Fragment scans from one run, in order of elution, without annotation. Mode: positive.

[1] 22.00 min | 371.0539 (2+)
"Ion m/z","Relative intensity"
"195.0358","100"
"116.9678","43"
"129.0545","20"
"147.0647","10"
"111.0436","10"
"101.0596","9"
"268.9497","8"
"71.0855","5"
"329.0060","5"
"310.9962","5"
"118.9834","3"
"91.0573","3"
"57.0701","3"
"184.8554","3"
"55.0543","3"
"285.0111","3"
"134.9783","2"
"325.3296","2"

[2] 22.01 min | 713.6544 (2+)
"Ion m/z","Relative intensity"
"414.3722","100"
"105.0697","70"
"384.3253","64"
"386.3388","19"
"401.3530","18"
"131.0854","14"
"117.0698","13"
"431.3993","13"
"412.3570","10"
"355.2986","9"
"122.0962","8"
"91.9974","8"
"145.1008","6"
"387.3464","6"
"215.1789","5"
"429.3835","5"
"452.7216","5"
"212.5413","4"

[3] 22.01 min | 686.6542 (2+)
"Ion m/z","Relative intensity"
"387.3446","100"
"105.0697","95"
"386.3411","89"
"385.3288","52"
"384.3259","36"
"402.3545","17"
"131.0855","17"
"106.0731","16"
"404.3719","15"
"403.3676","15"
"401.3520","12"
"117.0696","12"
"122.0963","9"
"356.3040","8"
"355.2995","6"
"145.1012","6"
"132.0888","6"
"358.3083","5"

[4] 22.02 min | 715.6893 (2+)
"Ion m/z","Relative intensity"
"387.3442","100"
"386.3413","81"
"105.0698","69"
"404.3709","21"
"415.3722","13"
"106.0731","13"
"403.3680","12"
"384.3250","10"
"122.0963","9"
"131.0854","8"
"416.3799","7"
"402.3552","5"
"398.3437","5"
"641.3976","5"
"401.3511","5"
"381.0949","5"
"246.6126","4"
"59.0604","4"

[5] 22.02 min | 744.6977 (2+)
"Ion m/z","Relative intensity"
"386.3409","100"
"384.3257","66"
"105.0698","47"
"401.3521","38"
"403.3672","24"
"60.0809","14"
"117.0697","12"
"131.0852","12"
"667.6111","11"
"122.0962","11"
"59.0605","9"
"355.2993","9"
"400.3583","7"
"382.3085","7"
"399.3367","6"
"145.1009","6"
"663.5729","4"
"60.0557","4"

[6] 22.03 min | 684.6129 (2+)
"Ion m/z","Relative intensity"
"385.3286","100"
"384.3246","84"
"105.0698","59"
"648.6391","46"
"383.3892","45"
"100.1119","39"
"382.3864","38"
"402.3553","32"
"131.0852","29"
"117.0699","26"
"101.1153","23"
"384.3931","22"
"381.3826","22"
"386.3398","20"
"355.2993","19"
"401.3524","16"
"356.3020","15"
"145.1012","14"

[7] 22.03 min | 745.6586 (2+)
"Ion m/z","Relative intensity"
"384.3255","100"
"401.3533","65"
"387.3443","58"
"105.0697","57"
"385.3292","52"
"386.3409","52"
"402.3550","26"
"117.0695","21"
"131.0855","19"
"60.0809","15"
"665.5928","13"
"122.0964","12"
"404.3692","11"
"355.2987","11"
"403.3670","10"
"106.0730","9"
"60.0557","9"
"668.6111","7"

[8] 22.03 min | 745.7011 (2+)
"Ion m/z","Relative intensity"
"384.3254","100"
"401.3537","65"
"105.0698","57"
"387.3446","50"
"386.3420","40"
"385.3289","29"
"355.2997","20"
"665.5920","17"
"402.3546","16"
"131.0857","16"
"60.0809","15"
"404.3711","12"
"117.0698","12"
"403.3654","11"
"106.0727","10"
"668.6118","8"
"356.3023","8"
"122.0961","8"

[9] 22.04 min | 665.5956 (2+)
"Ion m/z","Relative intensity"
"381.3834","100"
"383.3990","95"
"100.1120","89"
"647.6441","76"
"366.3728","24"
"364.3571","21"
"117.1385","19"
"384.3266","5"
"83.0856","5"
"95.0854","2"
"55.0544","2"
"97.1010","2"
"629.6276","2"
"105.0697","2"
"109.1015","2"
"117.0695","1"
"91.9914","1"
"383.4519","1"

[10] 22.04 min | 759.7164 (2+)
"Ion m/z","Relative intensity"
"59.0606","100"
"74.0964","75"
"415.3780","39"
"414.3712","36"
"105.0698","27"
"384.3254","23"
"385.3274","21"
"401.3517","17"
"75.0999","11"
"402.3545","11"
"387.3441","9"
"131.0857","9"
"97.0760","9"
"429.3814","9"
"386.3421","8"
"195.2186","8"
"431.4016","7"
"206.2393","7"

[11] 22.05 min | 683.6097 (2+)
"Ion m/z","Relative intensity"
"647.6342","100"
"382.3865","99"
"384.3255","98"
"383.3901","68"
"100.1119","68"
"381.3833","45"
"105.0698","33"
"401.3523","30"
"131.0855","25"
"365.3602","21"
"101.1152","19"
"117.0698","14"
"355.2982","14"
"366.3626","14"
"117.1383","13"
"364.3567","9"
"145.1011","8"
"83.0855","6"

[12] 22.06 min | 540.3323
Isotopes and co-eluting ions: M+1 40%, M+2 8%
"Ion m/z","Relative intensity"
"101.0602","100"
"504.7246","91"
"222.8612","84"
"247.2671","83"
"168.0372","81"
"88.8956","73"

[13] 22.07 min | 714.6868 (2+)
"Ion m/z","Relative intensity"
"386.3412","100"
"105.0698","49"
"403.3670","18"
"414.3713","9"
"415.3767","9"
"384.3235","8"
"122.0962","6"
"385.3282","5"
"401.3524","3"
"106.0732","2"
"402.3539","2"
"387.3419","2"
"131.0851","2"
"426.7516","2"
"356.3036","1"
"320.9768","1"
"341.5450","1"
"274.9980","1"

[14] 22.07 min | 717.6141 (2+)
"Ion m/z","Relative intensity"
"384.3256","100"
"105.0698","96"
"387.3443","42"
"386.3408","38"
"401.3512","36"
"385.3298","32"
"372.3247","26"
"417.3456","23"
"131.0854","22"
"117.0696","21"
"382.3114","21"
"400.3209","17"
"122.0963","16"
"399.3355","14"
"402.3548","13"
"404.3696","10"
"403.3677","9"
"143.0856","9"

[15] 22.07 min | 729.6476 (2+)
"Ion m/z","Relative intensity"
"384.3253","100"
"105.0697","74"
"412.3566","65"
"401.3522","47"
"386.3415","46"
"131.0855","42"
"385.3288","32"
"429.3829","30"
"117.0696","29"
"355.2977","15"
"402.3537","13"
"122.0961","13"
"693.6262","11"
"383.3288","11"
"145.1009","9"
"387.3433","9"
"91.9914","9"
"403.3677","8"

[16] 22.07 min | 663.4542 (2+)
"Ion m/z","Relative intensity"
"495.2656","100"
"381.3824","71"
"439.2030","59"
"551.3278","48"
"100.1119","35"
"645.6277","30"
"383.1386","28"
"364.3556","13"
"607.3853","13"
"117.1384","7"
"327.0780","6"
"397.3723","4"
"57.0700","4"
"239.1750","4"
"146.0993","4"
"59.3248","3"
"70.3989","3"
"156.7193","3"

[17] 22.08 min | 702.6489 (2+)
"Ion m/z","Relative intensity"
"385.3288","100"
"384.3255","78"
"402.3559","48"
"401.3520","40"
"105.0697","40"
"131.0855","22"
"117.0697","22"
"358.3100","20"
"666.5969","12"
"355.2985","11"
"356.3020","11"
"145.1012","9"
"106.0733","6"
"368.3029","6"
"122.0961","5"
"132.0889","5"
"187.1483","5"
"159.1167","5"

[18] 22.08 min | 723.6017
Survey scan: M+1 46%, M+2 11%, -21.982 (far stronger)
"Ion m/z","Relative intensity"
"723.5992","100"
"91.9984","6"
"59.0494","3"
"473.3620","3"
"376.9235","3"
"59.0607","2"
"149.9057","2"
"202.0579","2"
"107.8533","2"

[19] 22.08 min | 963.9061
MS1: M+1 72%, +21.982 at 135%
"Ion m/z","Relative intensity"
"645.6286","100"
"381.3833","88"
"100.1119","35"
"364.3558","22"
"117.1385","5"
"689.9771","2"
"953.5305","2"
"91.9908","2"

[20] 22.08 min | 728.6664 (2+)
"Ion m/z","Relative intensity"
"384.3253","100"
"401.3517","55"
"105.0697","40"
"386.3407","34"
"131.0854","13"
"117.0696","13"
"355.2988","12"
"647.6320","7"
"403.3706","7"
"367.3004","7"
"665.6015","7"
"382.3838","6"
"122.0962","5"
"100.1122","5"
"383.3912","5"
"145.1013","5"
"198.9565","5"
"403.5099","5"

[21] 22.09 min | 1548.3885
"Ion m/z","Relative intensity"
"384.3254","100"
"401.3521","69"
"665.5959","30"
"355.2989","15"
"117.0697","8"
"131.0855","7"
"145.1015","6"
"1274.5469","6"
"356.5121","5"
"697.3070","5"
"808.7313","5"
"131.5687","4"
"1167.0271","4"
"187.1490","4"
"186.8727","4"
"180.4887","4"
"143.7188","4"
"257.9879","4"

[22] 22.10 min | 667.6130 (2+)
"Ion m/z","Relative intensity"
"386.3413","100"
"105.0698","91"
"100.1120","63"
"649.6505","55"
"384.3261","51"
"382.3865","40"
"383.3932","39"
"384.4000","37"
"385.4057","29"
"117.0695","19"
"381.3828","18"
"101.1153","17"
"131.0855","17"
"367.3734","12"
"366.3664","12"
"117.1383","10"
"355.3004","10"
"122.0964","10"

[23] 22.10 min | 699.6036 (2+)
"Ion m/z","Relative intensity"
"384.3253","100"
"105.0698","81"
"401.3540","43"
"382.3097","38"
"399.3357","33"
"131.0854","25"
"417.3455","22"
"400.3573","19"
"122.0963","17"
"117.0696","17"
"105.0003","15"
"355.3007","15"
"663.5784","14"
"157.1015","12"
"400.3146","12"
"145.1010","11"
"143.0849","11"
"319.5628","7"

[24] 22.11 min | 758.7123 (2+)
"Ion m/z","Relative intensity"
"414.3723","100"
"74.0964","95"
"384.3257","76"
"105.0700","40"
"401.3522","32"
"431.3977","16"
"131.0851","15"
"386.3401","14"
"695.6423","10"
"117.0694","10"
"355.2990","10"
"58.0651","9"
"122.0955","6"
"356.3376","5"
"184.0742","5"
"91.9919","5"
"593.1905","5"
"134.1371","5"

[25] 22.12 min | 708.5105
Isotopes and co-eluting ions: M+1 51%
"Ion m/z","Relative intensity"
"495.2662","100"
"551.3270","57"
"439.2027","34"
"607.3913","30"
"663.4548","9"
"100.1121","8"
"281.1014","6"
"556.7096","6"
"217.2459","5"
"57.0699","5"
"52.9329","4"

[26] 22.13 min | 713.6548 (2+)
"Ion m/z","Relative intensity"
"414.3727","100"
"105.0697","72"
"384.3249","55"
"401.3511","15"
"386.3409","13"
"131.0855","11"
"355.2970","10"
"431.3980","10"
"117.0700","8"
"145.1015","8"
"122.0964","6"
"412.3581","6"
"81.0697","5"
"173.1329","4"
"271.6893","4"
"335.7332","4"
"695.4150","4"
"109.1008","4"

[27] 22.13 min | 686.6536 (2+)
"Ion m/z","Relative intensity"
"387.3446","100"
"386.3412","89"
"105.0698","86"
"385.3288","53"
"384.3255","43"
"402.3553","18"
"106.0731","18"
"131.0854","17"
"117.0698","15"
"404.3712","15"
"403.3671","14"
"401.3521","13"
"122.0962","13"
"356.3014","8"
"145.1013","7"
"355.2996","5"
"132.0886","4"
"358.3091","4"

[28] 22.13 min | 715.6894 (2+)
"Ion m/z","Relative intensity"
"387.3443","100"
"386.3412","83"
"105.0698","71"
"404.3701","15"
"384.3247","13"
"122.0965","12"
"106.0732","11"
"415.3738","11"
"59.0606","7"
"403.3663","7"
"398.3398","7"
"131.0851","6"
"385.3247","6"
"533.7502","5"
"556.8612","4"
"247.5697","4"
"124.9285","4"
"182.2403","4"

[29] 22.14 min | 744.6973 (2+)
"Ion m/z","Relative intensity"
"386.3411","100"
"384.3253","81"
"105.0698","54"
"401.3517","37"
"403.3676","26"
"60.0809","13"
"117.0699","12"
"131.0855","11"
"122.0967","10"
"355.2993","9"
"667.6093","9"
"59.0605","7"
"399.3361","7"
"60.0557","7"
"400.3559","7"
"145.1008","7"
"663.5807","6"
"382.3098","6"

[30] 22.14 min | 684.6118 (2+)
"Ion m/z","Relative intensity"
"385.3289","100"
"384.3257","89"
"105.0697","60"
"648.6411","50"
"383.3898","46"
"382.3860","38"
"100.1119","34"
"131.0853","31"
"402.3532","27"
"401.3547","23"
"117.0696","20"
"101.1154","20"
"384.3922","19"
"145.1011","19"
"386.3407","17"
"356.3010","16"
"355.2997","14"
"381.3843","13"

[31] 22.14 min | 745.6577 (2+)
"Ion m/z","Relative intensity"
"384.3254","100"
"401.3524","61"
"105.0697","49"
"387.3436","48"
"386.3401","45"
"385.3286","35"
"402.3509","19"
"355.2995","16"
"60.0809","14"
"404.3704","12"
"117.0698","12"
"131.0855","11"
"665.5959","10"
"122.0964","9"
"403.3662","8"
"106.0731","8"
"356.3024","7"
"145.1008","7"

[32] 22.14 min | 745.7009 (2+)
"Ion m/z","Relative intensity"
"384.3250","100"
"401.3525","51"
"105.0697","45"
"387.3445","43"
"386.3420","35"
"385.3283","32"
"131.0855","17"
"665.5956","16"
"402.3548","16"
"117.0696","14"
"404.3702","14"
"355.2991","11"
"60.0808","9"
"668.6205","9"
"403.3661","9"
"106.0732","8"
"122.0963","8"
"145.1009","8"

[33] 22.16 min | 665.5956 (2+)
"Ion m/z","Relative intensity"
"381.3832","100"
"383.3988","97"
"100.1119","97"
"647.6438","62"
"366.3718","25"
"364.3568","24"
"117.1385","22"
"83.0853","6"
"384.3248","5"
"105.0701","3"
"109.1015","2"
"497.2694","2"
"55.0544","2"
"95.0853","2"
"294.2781","2"
"117.0693","1"
"81.0697","1"
"629.6341","1"

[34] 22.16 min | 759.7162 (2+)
"Ion m/z","Relative intensity"
"59.0605","100"
"74.0963","76"
"415.3754","37"
"414.3727","28"
"384.3248","24"
"385.3274","23"
"105.0699","20"
"401.3517","14"
"402.3538","13"
"431.3991","9"
"432.4045","8"
"97.0755","8"
"724.4142","8"
"131.0857","7"
"514.8087","7"
"75.0995","7"
"302.3612","7"
"356.2096","6"

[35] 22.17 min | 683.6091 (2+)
"Ion m/z","Relative intensity"
"647.6353","100"
"382.3864","96"
"384.3254","96"
"100.1119","74"
"383.3896","66"
"381.3831","48"
"105.0698","33"
"401.3524","30"
"365.3602","26"
"101.1153","22"
"131.0853","21"
"117.0696","17"
"355.2989","15"
"364.3563","15"
"366.3631","14"
"117.1384","12"
"145.1012","10"
"367.2978","8"

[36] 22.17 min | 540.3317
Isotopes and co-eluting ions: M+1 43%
"Ion m/z","Relative intensity"
"460.2231","100"
"133.0651","95"
"158.9110","93"
"55.0246","78"

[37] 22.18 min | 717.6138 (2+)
"Ion m/z","Relative intensity"
"384.3251","100"
"105.0698","88"
"387.3451","51"
"401.3516","43"
"386.3412","40"
"382.3097","31"
"372.3245","31"
"399.3355","28"
"417.3452","27"
"385.3269","25"
"131.0854","25"
"117.0698","19"
"122.0967","19"
"402.3550","18"
"400.3202","14"
"355.2981","13"
"404.3698","12"
"403.3658","10"

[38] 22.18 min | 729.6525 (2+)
"Ion m/z","Relative intensity"
"384.3253","100"
"412.3569","64"
"105.0699","53"
"401.3518","44"
"386.3409","35"
"131.0853","31"
"429.3825","29"
"117.0697","28"
"385.3285","26"
"355.2986","15"
"145.1013","13"
"402.3563","12"
"122.0965","10"
"387.3448","9"
"383.3282","8"
"403.3681","8"
"367.2978","6"
"173.1323","6"

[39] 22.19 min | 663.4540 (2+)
"Ion m/z","Relative intensity"
"495.2660","100"
"381.3833","76"
"439.2011","56"
"551.3277","42"
"100.1119","42"
"645.6276","27"
"383.1375","22"
"364.3568","15"
"607.3892","13"
"57.0699","9"
"495.1997","7"
"117.1381","6"
"687.4942","6"
"271.7598","5"
"215.0322","5"
"537.1230","4"
"262.6667","4"
"272.6702","4"

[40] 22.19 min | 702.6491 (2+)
"Ion m/z","Relative intensity"
"385.3287","100"
"384.3255","86"
"402.3551","48"
"105.0698","43"
"401.3518","40"
"131.0854","27"
"358.3093","23"
"117.0697","20"
"356.3022","17"
"666.6005","15"
"355.2982","14"
"145.1011","11"
"106.0731","8"
"132.0890","7"
"122.0958","6"
"375.3359","5"
"368.3024","5"
"187.1479","5"

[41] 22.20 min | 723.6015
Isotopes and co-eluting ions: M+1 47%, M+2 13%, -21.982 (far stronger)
"Ion m/z","Relative intensity"
"723.5993","100"
"639.3192","3"
"662.5798","3"
"121.0383","3"
"586.0649","3"
"59.0604","3"
"359.2185","2"
"628.8036","2"
"545.4343","2"
"311.2013","2"
"224.0583","2"
"59.0492","2"
"350.7490","2"
"53.0046","2"
"77.0272","2"

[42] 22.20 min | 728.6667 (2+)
"Ion m/z","Relative intensity"
"384.3259","100"
"401.3530","62"
"105.0698","41"
"386.3414","36"
"131.0855","20"
"355.2978","19"
"117.0697","14"
"665.5967","10"
"647.6332","9"
"122.0965","9"
"145.1001","7"
"401.3091","6"
"201.1630","5"
"617.0583","5"
"111.7993","5"
"159.1173","5"
"173.1328","5"
"143.0853","5"

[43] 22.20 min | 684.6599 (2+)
"Ion m/z","Relative intensity"
"385.3291","100"
"384.3255","76"
"105.0697","66"
"648.6381","54"
"383.3905","49"
"382.3876","42"
"100.1119","37"
"131.0856","30"
"402.3564","27"
"401.3534","25"
"384.3924","22"
"117.0696","20"
"386.3402","18"
"381.3813","17"
"356.3019","14"
"145.1013","14"
"101.1154","12"
"132.0886","12"

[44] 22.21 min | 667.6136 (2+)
"Ion m/z","Relative intensity"
"386.3410","100"
"105.0698","86"
"100.1120","58"
"649.6513","52"
"384.3264","44"
"382.3861","42"
"384.4021","41"
"383.3936","40"
"385.4058","28"
"131.0858","20"
"381.3851","18"
"101.1156","14"
"355.2981","12"
"117.0697","12"
"117.1384","11"
"366.3665","10"
"367.3737","10"
"145.1012","10"

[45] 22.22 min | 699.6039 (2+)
"Ion m/z","Relative intensity"
"384.3260","100"
"105.0700","73"
"401.3511","39"
"382.3109","33"
"399.3360","33"
"131.0854","26"
"117.0698","20"
"400.3572","19"
"417.3456","15"
"122.0966","13"
"400.3132","11"
"663.5803","10"
"145.1007","10"
"105.0002","9"
"109.1011","9"
"143.0853","8"
"57.0700","8"
"238.1806","7"

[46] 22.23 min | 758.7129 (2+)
"Ion m/z","Relative intensity"
"74.0964","100"
"414.3731","81"
"384.3253","73"
"105.0698","47"
"401.3513","34"
"431.4020","19"
"131.0855","14"
"386.3401","11"
"117.0696","10"
"122.0962","10"
"58.0653","9"
"355.2997","9"
"412.3554","8"
"291.2041","5"
"403.3684","5"
"132.0412","5"
"214.6416","4"
"145.1003","4"

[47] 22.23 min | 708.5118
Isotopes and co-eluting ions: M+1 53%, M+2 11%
"Ion m/z","Relative intensity"
"495.2649","100"
"551.3267","57"
"607.3860","32"
"439.2021","32"
"383.1392","14"
"495.1984","11"
"88.9096","8"
"423.8524","7"
"218.8610","7"
"342.3083","7"
"58.9136","5"
"60.9762","5"

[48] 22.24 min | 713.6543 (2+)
"Ion m/z","Relative intensity"
"414.3729","100"
"105.0698","61"
"384.3254","49"
"386.3421","20"
"401.3525","14"
"431.3982","13"
"131.0853","11"
"117.0695","10"
"122.0965","9"
"387.3431","8"
"412.3553","7"
"414.3192","6"
"355.2967","5"
"91.9921","4"
"145.1008","4"
"272.3901","3"
"95.0856","3"
"159.1173","3"

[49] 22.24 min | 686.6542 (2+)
"Ion m/z","Relative intensity"
"387.3445","100"
"386.3412","91"
"105.0698","86"
"385.3286","54"
"384.3253","34"
"402.3563","18"
"404.3716","17"
"131.0854","16"
"106.0732","15"
"117.0696","12"
"403.3674","12"
"401.3521","11"
"122.0964","11"
"356.3021","11"
"355.2997","7"
"145.1007","6"
"358.3100","4"
"95.0853","4"

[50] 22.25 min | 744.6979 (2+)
"Ion m/z","Relative intensity"
"386.3413","100"
"384.3255","78"
"105.0698","52"
"401.3530","39"
"403.3684","24"
"60.0809","16"
"131.0851","14"
"355.3004","11"
"122.0963","10"
"117.0698","10"
"667.6137","9"
"399.3365","8"
"59.0604","7"
"382.3103","6"
"367.3013","6"
"400.3593","6"
"386.2910","5"
"663.5829","5"

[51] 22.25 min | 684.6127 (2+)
"Ion m/z","Relative intensity"
"385.3292","100"
"384.3256","82"
"105.0698","64"
"648.6380","57"
"383.3913","54"
"382.3873","48"
"100.1120","43"
"131.0854","38"
"117.0699","34"
"402.3571","31"
"401.3503","26"
"384.3914","23"
"386.3411","20"
"355.2987","20"
"145.1013","20"
"101.1155","19"
"356.3018","19"
"381.3823","17"

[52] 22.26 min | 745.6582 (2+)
"Ion m/z","Relative intensity"
"384.3259","100"
"401.3536","62"
"387.3451","53"
"105.0699","48"
"386.3412","40"
"385.3293","30"
"402.3573","19"
"665.5949","15"
"355.2987","14"
"131.0856","14"
"404.3708","11"
"117.0699","11"
"122.0965","10"
"60.0809","10"
"668.6179","8"
"106.0736","8"
"356.3013","7"
"145.1012","7"

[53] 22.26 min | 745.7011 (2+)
"Ion m/z","Relative intensity"
"384.3253","100"
"401.3533","63"
"387.3446","60"
"105.0698","54"
"386.3405","46"
"385.3290","44"
"402.3556","24"
"117.0700","20"
"665.5962","19"
"131.0854","16"
"355.2982","15"
"60.0809","14"
"403.3677","11"
"404.3701","11"
"122.0964","10"
"145.1009","8"
"91.9909","7"
"106.0729","7"

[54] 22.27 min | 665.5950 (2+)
"Ion m/z","Relative intensity"
"383.3990","100"
"100.1120","97"
"381.3834","95"
"647.6444","71"
"364.3567","26"
"366.3726","25"
"117.1385","24"
"83.0853","5"
"384.3262","4"
"55.0545","2"
"629.6265","2"
"95.0855","2"
"91.9979","2"
"59.0494","2"
"105.0697","1"
"267.2690","1"
"69.0697","1"
"131.0850","1"

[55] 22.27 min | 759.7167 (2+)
"Ion m/z","Relative intensity"
"59.0606","100"
"74.0964","65"
"385.3275","36"
"415.3780","33"
"384.3265","32"
"414.3693","30"
"105.0699","26"
"431.3974","12"
"387.3413","12"
"106.0735","11"
"401.3517","11"
"402.3549","10"
"678.1589","8"
"359.8819","8"
"195.0569","7"
"75.0998","7"
"95.0857","7"
"117.0702","7"

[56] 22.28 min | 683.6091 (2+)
"Ion m/z","Relative intensity"
"384.3255","100"
"647.6348","98"
"382.3864","92"
"100.1120","64"
"383.3897","62"
"381.3836","44"
"401.3524","34"
"105.0698","32"
"365.3598","23"
"131.0855","22"
"101.1153","20"
"117.0696","13"
"366.3630","13"
"355.2985","13"
"117.1387","12"
"364.3576","10"
"145.1009","7"
"386.3408","6"

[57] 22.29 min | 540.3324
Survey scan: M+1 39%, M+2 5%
"Ion m/z","Relative intensity"
"133.0649","100"
"101.0598","57"
"393.4146","51"
"59.0494","48"
"234.9010","48"
"99.9772","42"
"51.9490","39"

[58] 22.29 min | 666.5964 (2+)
"Ion m/z","Relative intensity"
"100.1120","100"
"384.4022","63"
"648.6477","63"
"382.3870","59"
"383.3993","48"
"381.3832","42"
"117.1385","23"
"367.3763","14"
"101.1153","14"
"365.3608","13"
"364.3580","11"
"366.3725","9"
"83.0854","5"
"118.1418","3"
"55.0545","3"
"384.3240","2"
"385.3285","2"
"97.1012","2"

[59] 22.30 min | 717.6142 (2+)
"Ion m/z","Relative intensity"
"105.0698","100"
"384.3258","97"
"387.3454","44"
"401.3519","39"
"386.3409","32"
"417.3467","30"
"382.3092","28"
"131.0856","24"
"385.3289","23"
"372.3260","23"
"355.2998","20"
"399.3394","18"
"122.0962","17"
"400.3194","15"
"117.0698","12"
"402.3562","12"
"663.5742","11"
"404.3703","10"

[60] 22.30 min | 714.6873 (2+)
"Ion m/z","Relative intensity"
"386.3413","100"
"105.0698","52"
"403.3682","18"
"415.3767","12"
"414.3728","9"
"384.3255","7"
"122.0964","6"
"385.3278","5"
"131.0858","4"
"387.3447","4"
"358.3100","3"
"669.6233","3"
"91.9918","3"
"401.3551","2"
"402.3563","2"
"58.0655","2"
"117.0695","2"
"701.0898","2"

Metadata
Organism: Homo sapiens
MS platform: Thermo Q Exactive Orbitrap
Preparation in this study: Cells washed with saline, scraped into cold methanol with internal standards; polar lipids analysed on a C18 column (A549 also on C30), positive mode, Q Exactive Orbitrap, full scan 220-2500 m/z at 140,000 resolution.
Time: 24 hours
Genotype: wild type
Method: reversed phase C30, positive mode
Strain: A549
Material: lung cancer cells
Title: Compare lipid homeostasis in two distinct non-small cell lung cancer cell lines
